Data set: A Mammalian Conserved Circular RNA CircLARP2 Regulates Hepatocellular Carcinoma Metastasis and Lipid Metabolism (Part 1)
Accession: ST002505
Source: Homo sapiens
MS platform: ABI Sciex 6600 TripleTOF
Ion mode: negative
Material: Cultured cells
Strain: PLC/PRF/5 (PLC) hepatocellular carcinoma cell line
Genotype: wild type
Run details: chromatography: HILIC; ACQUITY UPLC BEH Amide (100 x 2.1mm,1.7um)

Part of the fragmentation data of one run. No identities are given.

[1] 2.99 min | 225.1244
- +++, >40%: 207.0202, 163.0040, 42.9983
- ++, 10-40%: 144.9922, 134.0582, 129.0350, 102.9746, 94.9814, 61.9897, 59.0128

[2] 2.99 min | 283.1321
- +++, >40%: 92.9248
- ++, 10-40%: 211.1141, 174.0531, 167.1163, 100.0006, 74.0281

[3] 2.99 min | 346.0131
- +++, >40%: 327.9231, 308.0407, 259.1061, 186.0524, 160.9689, 94.9225, 78.9604, 43.0029

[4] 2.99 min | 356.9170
- +++, >40%: 302.9349, 302.9202, 258.9139, 59.0160, 42.9973
- ++, 10-40%: 186.0563, 142.9656, 92.9235, 72.9896, 43.0047

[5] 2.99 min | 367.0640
- +++, >40%: 331.0756, 323.2857, 198.0362, 154.0511
- ++, 10-40%: 166.0065, 122.0268, 121.0246, 78.0317, 74.0232, 72.9920

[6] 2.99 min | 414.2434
- +++, >40%: 336.2552, 319.2384, 134.0451
- ++, 10-40%: 380.2368, 376.2360, 376.2197, 368.2414, 198.0382, 130.0890

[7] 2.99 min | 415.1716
- +++, >40%: 325.0769, 204.0650, 134.0435, 59.0171
- ++, 10-40%: 381.2540, 380.2450, 336.2475, 319.2359, 229.0648

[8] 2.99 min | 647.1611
- +++, >40%: 609.1774, 301.0742
- ++, 10-40%: 611.1697
- +, <10%: 645.4974, 611.2114, 610.1732, 303.0841, 302.0820, 302.0624, 217.0494

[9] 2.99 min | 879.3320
- +++, >40%: 879.3439, 879.3231, 843.3770, 843.3525, 609.1948, 472.1790, 472.1455, 301.0693
- ++, 10-40%: 611.1697, 375.1466

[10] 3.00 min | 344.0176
- +++, >40%: 290.0325, 282.0761, 257.1127, 214.0621, 186.0581, 160.9760, 142.0731
- ++, 10-40%: 212.0747, 94.9293, 94.9211

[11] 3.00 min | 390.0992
- +++, >40%: 272.0729
- ++, 10-40%: 302.0867, 288.0593, 230.0526, 130.0777, 129.0621, 101.0077, 75.0118, 75.0045, 59.0138

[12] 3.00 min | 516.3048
- +++, >40%: 464.3069
- ++, 10-40%: 466.3256, 195.9811, 193.9798
- +, <10%: 465.3097, 281.2484, 248.9812, 246.9831, 224.0796, 140.9732

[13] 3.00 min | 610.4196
- +++, >40%: 506.3183, 302.0745, 301.0692, 281.2460
- ++, 10-40%: 507.3179, 335.2921
- +, <10%: 480.3141, 282.2602, 282.2414, 279.2396

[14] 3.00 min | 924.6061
- +++, >40%: 924.5997
- ++, 10-40%: 888.6558, 886.6379, 610.4160, 560.3933, 506.3310, 506.2993, 302.0721, 301.0741, 281.2413

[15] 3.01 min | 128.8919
- +++, >40%: 80.9657

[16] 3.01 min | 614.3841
- +++, >40%: 301.0741
- ++, 10-40%: 609.1807, 579.1823, 579.1586, 579.1451, 564.4288, 271.0564, 92.9329
- +, <10%: 286.0453, 266.7958

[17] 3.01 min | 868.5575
- +++, >40%: 868.5641
- ++, 10-40%: 832.5733, 609.1738, 301.0716
- +, <10%: 833.6035, 832.5449

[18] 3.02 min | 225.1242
- +++, >40%: 114.0318, 97.0065
- ++, 10-40%: 163.0094, 129.0350, 94.9855, 94.9773, 92.9302, 71.0258, 42.9992, 41.9971

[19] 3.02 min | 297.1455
- +++, >40%: 183.0916, 179.0548, 125.0928

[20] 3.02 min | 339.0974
- +++, >40%: 303.1501, 130.0938, 130.0826
- ++, 10-40%: 303.1232, 211.1467, 172.0420, 169.1277, 98.0639, 46.9947, 42.9992

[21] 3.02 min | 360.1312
- +++, >40%: 298.0827, 152.0416, 151.0349, 72.9896
- ++, 10-40%: 149.0230, 136.0437, 123.0425, 121.0339, 73.9954, 59.0117

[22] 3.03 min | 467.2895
- +++, >40%: 240.1414, 199.9649, 154.0633, 143.0513, 143.0445, 134.0484

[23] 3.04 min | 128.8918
- +++, >40%: 80.9619, 79.9549, 78.9567

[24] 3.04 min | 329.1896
- +++, >40%: 119.0356
- ++, 10-40%: 92.0303
- +, <10%: 177.0729, 176.0721, 162.0564, 162.0457, 89.9714, 87.9688, 70.9477, 41.9962

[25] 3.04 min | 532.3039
- +++, >40%: 480.3111, 255.2348
- ++, 10-40%: 335.2896, 307.2643
- +, <10%: 333.2882, 305.2430, 257.2411, 256.2348, 253.2095, 224.0649

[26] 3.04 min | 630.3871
- +++, >40%: 630.3858
- ++, 10-40%: 271.0588
- +, <10%: 579.1790, 529.3035, 480.3296, 480.3018, 313.0648, 283.2314, 272.0545, 108.9007

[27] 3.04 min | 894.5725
- +++, >40%: 894.5635
- ++, 10-40%: 858.5922
- +, <10%: 891.7416, 859.5930, 858.5346, 631.3599, 630.3964, 630.3682, 465.2794, 271.0634

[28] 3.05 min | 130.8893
- +++, >40%: 130.8836

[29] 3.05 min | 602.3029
- +++, >40%: 552.3200
- ++, 10-40%: 327.2314, 283.2433
- +, <10%: 566.2833, 553.3177, 436.2795, 303.2358, 224.0713

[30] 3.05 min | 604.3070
- +++, >40%: 554.3098, 552.3101, 327.2339
- ++, 10-40%: 553.3177, 329.2374, 283.2409
- +, <10%: 229.1989, 224.0587, 208.8439, 78.9567

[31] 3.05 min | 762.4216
- +++, >40%: 762.4228
- ++, 10-40%: 552.3035
- +, <10%: 554.3297, 554.2966, 388.1938, 329.2553, 327.2314, 285.2546, 283.2457, 266.8029

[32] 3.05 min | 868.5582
- +++, >40%: 868.5480
- ++, 10-40%: 832.5698, 762.4189
- +, <10%: 763.4163, 688.5723, 604.3492, 554.3065, 536.2672, 518.7374, 268.8080

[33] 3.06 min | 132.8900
- +++, >40%: 97.9249, 78.9592

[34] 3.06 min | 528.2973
- +++, >40%: 478.2871, 331.2573, 327.2289, 283.2409, 253.2118
- ++, 10-40%: 524.2952, 303.2285, 214.0479
- +, <10%: 224.0777, 224.0629

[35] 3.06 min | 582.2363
- +++, >40%: 524.2791, 327.2263
- ++, 10-40%: 508.3315, 506.3344, 478.2932, 385.1903, 305.2382, 303.2309, 283.2386, 253.2186

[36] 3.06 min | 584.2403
- +++, >40%: 584.2458, 534.3685, 534.3458, 526.2983, 524.2662, 508.3347, 329.2604, 327.2339, 309.2874, 283.2457

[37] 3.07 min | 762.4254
- +++, >40%: 760.0153, 719.2709, 688.5391, 687.5440, 675.4794, 615.3664, 579.1691, 524.2791, 271.0612

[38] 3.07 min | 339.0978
- +++, >40%: 303.1501, 303.1354, 211.1508, 130.0970

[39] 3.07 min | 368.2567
- +++, >40%: 209.0448, 171.0960, 127.0760

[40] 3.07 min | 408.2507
- +++, >40%: 408.2463
- ++, 10-40%: 209.0530, 196.0460, 196.0323, 171.1089, 152.9995, 140.0072, 123.9544, 78.9566

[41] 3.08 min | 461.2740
- +++, >40%: 452.2720, 265.2558, 255.2348, 196.0421, 193.9798, 78.9604
- ++, 10-40%: 452.2959, 401.2386, 227.2056, 195.9791

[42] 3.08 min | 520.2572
- +++, >40%: 462.2987, 303.2284
- ++, 10-40%: 259.2395
- +, <10%: 463.3144, 304.2397, 295.2534, 259.2486, 205.2026, 196.0362, 78.9592

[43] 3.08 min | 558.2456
- +++, >40%: 508.3408, 506.3247, 283.2597, 281.2437
- ++, 10-40%: 303.2357
- +, <10%: 500.2754, 462.3229, 462.3048, 282.2461, 224.0649

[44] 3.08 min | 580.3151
- +++, >40%: 508.3376, 506.3311, 281.2437
- ++, 10-40%: 283.2645
- +, <10%: 530.3320, 305.2504, 303.2284, 282.2485, 272.0660, 224.0628

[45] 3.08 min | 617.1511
- +++, >40%: 506.3279
- ++, 10-40%: 581.1996, 579.1655, 530.3449, 508.3218, 305.2405, 303.2332, 281.2437, 271.0565, 94.9252

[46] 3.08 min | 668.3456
- +++, >40%: 506.3279, 276.0974, 226.1584, 146.8661
- ++, 10-40%: 508.3630, 508.3250, 506.3026, 500.2723, 144.8636, 92.9275

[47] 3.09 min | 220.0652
- +++, >40%: 46.9956

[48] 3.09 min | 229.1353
- +++, >40%: 91.0556, 82.0211
- ++, 10-40%: 109.0371, 75.0093, 46.9956

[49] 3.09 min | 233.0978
- +++, >40%: 83.0538, 81.0340
- ++, 10-40%: 214.9203, 91.0516, 61.0266

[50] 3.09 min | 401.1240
- +++, >40%: 272.1657, 240.1153, 233.0632, 227.0743, 219.0724, 180.0716, 155.0853, 130.0569, 113.0347, 41.9980

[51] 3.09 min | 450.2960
- +++, >40%: 450.3018
- ++, 10-40%: 432.8902, 253.2542, 253.2162, 196.0441, 140.0106, 78.9566
- +, <10%: 153.0186, 152.9926, 130.0746

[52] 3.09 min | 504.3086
- +++, >40%: 279.2326
- ++, 10-40%: 450.3257, 450.2989, 307.2717, 253.2162, 224.0670, 196.0362
- +, <10%: 242.0724, 227.1992, 168.0385

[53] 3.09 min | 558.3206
- +++, >40%: 506.3247, 281.2461
- ++, 10-40%: 508.3313
- +, <10%: 507.3338, 500.2786, 303.2382, 283.2668, 282.2509, 224.0712

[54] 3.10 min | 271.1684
- +++, >40%: 97.0023, 94.9279

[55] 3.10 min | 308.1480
- +++, >40%: 160.9758, 98.0221, 91.0569, 83.0179

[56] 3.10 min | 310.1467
- +++, >40%: 223.0521, 178.0801, 178.0726, 133.0123
- ++, 10-40%: 266.0984, 239.0776, 135.0376, 83.0512

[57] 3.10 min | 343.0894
- +++, >40%: 229.1411, 137.0732, 98.0263
- ++, 10-40%: 181.1194, 178.0783, 162.0133, 117.0281, 91.0528, 83.0512, 42.0016

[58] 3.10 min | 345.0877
- +++, >40%: 310.1105, 229.1454, 229.1305
- ++, 10-40%: 137.0682, 134.0531, 98.0221, 91.0595, 83.0192, 74.0232, 42.9973

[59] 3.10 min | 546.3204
- +++, >40%: 510.2144, 494.3495, 494.3308, 301.2153, 257.2229, 213.9366
- ++, 10-40%: 269.2341, 266.7957

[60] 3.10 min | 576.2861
- +++, >40%: 506.3306, 281.2482
- ++, 10-40%: 507.3208
- +, <10%: 507.3112, 504.3154, 224.0647, 152.9994
